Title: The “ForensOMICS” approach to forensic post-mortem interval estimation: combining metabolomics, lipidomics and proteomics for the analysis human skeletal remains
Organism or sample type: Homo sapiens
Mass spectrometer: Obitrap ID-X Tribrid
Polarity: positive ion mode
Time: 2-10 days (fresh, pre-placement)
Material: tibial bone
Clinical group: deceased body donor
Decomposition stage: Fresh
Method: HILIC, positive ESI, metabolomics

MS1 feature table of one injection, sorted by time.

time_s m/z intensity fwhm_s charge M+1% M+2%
644 285.203 1.4e5 5 1 14 -
646 112.087 2.8e5 6 1 6 -
648 130.159 2.8e5 13 - - -
651 303.883 1.5e5 4 - - -
651 494.811 1.1e5 8 1 21 -
651 173.460 1.1e5 3 - - -
651 143.959 7.9e4 5 - - -
651 471.795 7.6e4 9 - - -
651 521.771 6.4e4 6 - - -
651 127.058 4.4e4 16 - - -
651 470.811 3.7e4 15 - - -
651 145.954 3.6e4 8 - - -
651 638.698 3.3e4 3 - - -
651 275.887 3.2e4 8 - - -
651 558.266 4.9e4 5 1 30 -
652 202.166 4.8e4 5 - - -
653 184.985 2.0e5 5 - - -
653 139.988 9.6e4 6 - - -
653 306.892 8.9e4 6 - - -
653 186.981 8.4e4 6 - - -
653 161.969 7.3e4 5 - - -
653 140.995 6.7e4 5 - - -
653 141.983 3.6e4 5 - - -
653 563.067 5.1e4 5 - - -
654 130.159 2.7e5 4 - - -
655 141.958 4.0e4 3 - - -
657 125.986 2.2e5 9 - - -
657 528.788 4.2e4 2 - - -
657 130.159 2.9e5 8 - - -
657 357.249 5.4e4 4 - - -
661 623.953 7.4e4 9 - - -
661 563.402 3.9e4 3 - - -
661 857.597 3.7e4 3 - - -
661 621.893 3.2e4 8 - - -
662 218.222 4.4e4 6 - - -
666 130.159 2.6e5 5 - - -
666 220.150 8.8e4 5 3 38 -
666 229.482 3.5e4 8 3 53 -
670 130.159 2.6e5 6 - - -
673 259.187 3.6e4 6 - - -
674 188.150 1.5e5 5 - - -
676 130.159 2.5e5 2 - - -
682 130.159 2.5e5 5 - - -
684 125.986 2.7e5 28 - - -
686 130.159 2.4e5 3 - - -
689 130.159 2.1e5 3 - - -
695 130.159 2.3e5 4 - - -
696 118.086 2.4e5 6 - - -
696 471.795 4.5e4 16 - - -
698 125.986 2.9e5 7 - - -
698 173.459 4.5e4 4 - - -
698 577.366 3.2e4 3 2 42 -
699 141.958 1.4e5 3 - - -
699 182.985 6.9e4 3 - - -
702 118.086 2.5e5 6 - - -
702 548.727 3.8e4 5 - - -
704 411.862 3.5e4 39 - - -
705 173.460 3.5e4 7 - - -
707 202.227 6.8e4 7 - - -
708 343.875 5.5e4 85 - - -
708 293.897 3.4e4 28 - - -
708 392.815 3.1e4 14 - - -
711 125.986 2.7e5 6 - - -
711 118.086 2.1e5 7 - - -
711 372.259 5.2e4 14 - - -
714 130.159 2.4e5 6 - - -
717 174.135 7.3e4 5 - - -
717 356.909 3.4e4 69 - - -
718 124.087 5.9e4 2 - - -
720 471.795 3.6e4 3 - - -
720 118.086 2.3e5 19 - - -
722 220.934 9.5e4 96 - - -
722 152.947 4.2e4 101 - - -
725 130.159 2.8e5 11 - - -
725 770.046 6.7e4 11 - - -
725 284.206 5.5e4 29 - - -
725 813.571 4.8e4 8 - - -
725 139.988 6.3e4 5 - - -
727 156.076 3.4e4 17 - - -
730 350.892 3.8e4 45 - - -
733 130.159 2.5e5 15 - - -
733 118.086 2.3e5 5 - - -
735 494.811 8.4e4 4 - - -
738 548.392 3.9e4 11 - - -
742 130.159 2.5e5 7 - - -
743 282.904 3.7e4 68 - - -
744 124.087 3.8e4 7 - - -
747 287.860 5.6e4 15 - - -
747 173.460 4.7e4 3 - - -
747 294.878 3.8e4 21 - - -
748 118.086 2.4e5 11 - - -
750 130.159 2.1e5 11 - - -
750 185.983 3.3e4 10 - - -
750 164.920 7.5e4 25 - - -
750 226.890 4.1e4 13 - - -
750 355.848 3.2e4 28 - - -
754 126.058 3.1e4 16 - - -
754 118.086 2.7e5 5 - - -
754 533.716 3.7e4 10 - - -
755 257.932 3.6e4 10 - - -
755 137.983 3.2e4 7 - - -
756 506.777 3.3e4 14 - - -
756 292.941 6.0e4 14 - - -
756 481.902 4.6e4 7 - - -
756 597.957 3.2e4 6 - - -
757 381.874 1.5e5 9 - - -
757 501.822 6.0e4 9 - - -
757 496.867 5.0e4 6 - - -
757 486.858 5.0e4 8 - - -
757 403.855 4.4e4 11 - - -
757 398.900 3.7e4 7 - - -
757 366.909 1.1e5 8 - - -
757 252.976 6.4e4 6 - - -
757 248.021 5.9e4 5 - - -
757 269.925 4.8e4 11 - - -
757 367.971 4.5e4 6 - - -
757 596.896 3.8e4 6 - - -
757 482.964 3.6e4 4 - - -
757 230.994 3.3e4 4 - - -
759 118.086 2.7e5 4 - - -
759 303.883 1.0e5 2 - - -
759 494.810 8.1e4 2 - - -
759 386.829 7.3e4 12 - - -
759 471.795 7.1e4 2 - - -
759 283.906 5.6e4 10 - - -
759 236.947 4.4e4 16 - - -
759 158.961 3.2e4 12 - - -
759 371.865 6.5e4 14 - - -
761 142.938 1.2e5 25 - - -
761 130.159 2.4e5 7 - - -
762 118.086 3.0e5 11 - - -
764 382.837 3.9e4 17 - - -
765 262.887 1.1e5 23 - - -
765 297.897 6.3e4 15 - - -
765 355.847 3.4e4 14 - - -
766 287.860 4.8e4 17 - - -
768 164.920 7.7e4 14 - - -
768 376.820 4.7e4 15 - - -
768 204.908 3.5e4 18 - - -
768 284.869 3.4e4 13 - - -
771 124.087 1.2e5 4 - - -
772 130.159 2.4e5 8 - - -
773 141.958 1.2e5 4 - - -
773 182.985 6.7e4 3 - - -
773 159.969 4.4e4 4 - - -
774 165.982 3.1e4 3 - - -
774 118.086 2.3e5 6 - - -
778 266.927 3.3e4 15 - - -
778 202.997 9.2e4 11 1 11 17
779 130.159 2.4e5 6 - - -
779 593.942 6.8e4 23 - - -
779 152.036 5.7e4 13 - - -
779 169.045 4.3e4 12 - - -
779 239.966 4.3e4 15 - - -
779 464.372 3.8e4 11 - - -
779 123.040 3.6e4 9 - - -
779 663.452 3.1e4 13 - - -
779 146.029 3.6e4 15 - - -
780 272.942 4.0e4 15 - - -
781 124.087 9.9e4 2 - - -
781 129.020 4.5e4 14 - - -
790 124.087 2.7e5 2 - - -
796 660.483 4.0e4 4 - - -
798 141.958 2.7e5 4 - - -
798 124.087 1.9e5 3 1 10 5
798 182.985 1.2e5 5 - - -
798 159.969 6.6e4 4 - - -
798 113.963 5.7e4 9 - - -
798 165.982 4.5e4 6 - - -
799 303.883 7.2e4 14 - - -
802 118.086 2.0e5 3 - - -
803 130.159 2.4e5 6 - - -
803 124.087 1.6e5 3 - - -
803 226.890 4.4e4 30 - - -
803 504.337 3.5e4 3 - - -
805 681.994 6.8e4 17 - - -
805 667.979 4.2e4 7 2 41 -
805 623.952 3.4e4 11 - - -
807 124.087 1.9e5 2 - - -
807 747.532 7.5e4 15 - - -
807 505.389 6.4e4 9 - - -
807 372.259 5.9e4 9 - - -
807 689.490 5.2e4 16 - - -
807 460.311 4.6e4 5 - - -
807 740.462 3.6e4 4 - - -
807 548.726 3.2e4 7 - - -
808 118.086 2.1e5 10 - - -
809 527.903 3.6e4 6 - - -
812 130.159 1.8e5 5 - - -
813 303.883 8.8e4 6 - - -
813 494.811 7.9e4 2 - - -
813 471.795 5.1e4 11 - - -
816 130.159 2.1e5 6 - - -
816 356.848 3.7e4 17 - - -
819 329.887 3.8e4 17 - - -
820 306.871 3.5e4 45 - - -
820 124.087 1.3e5 2 - - -
820 343.875 6.0e4 16 - - -
821 623.451 7.5e4 4 - - -
821 328.232 6.1e4 11 - - -
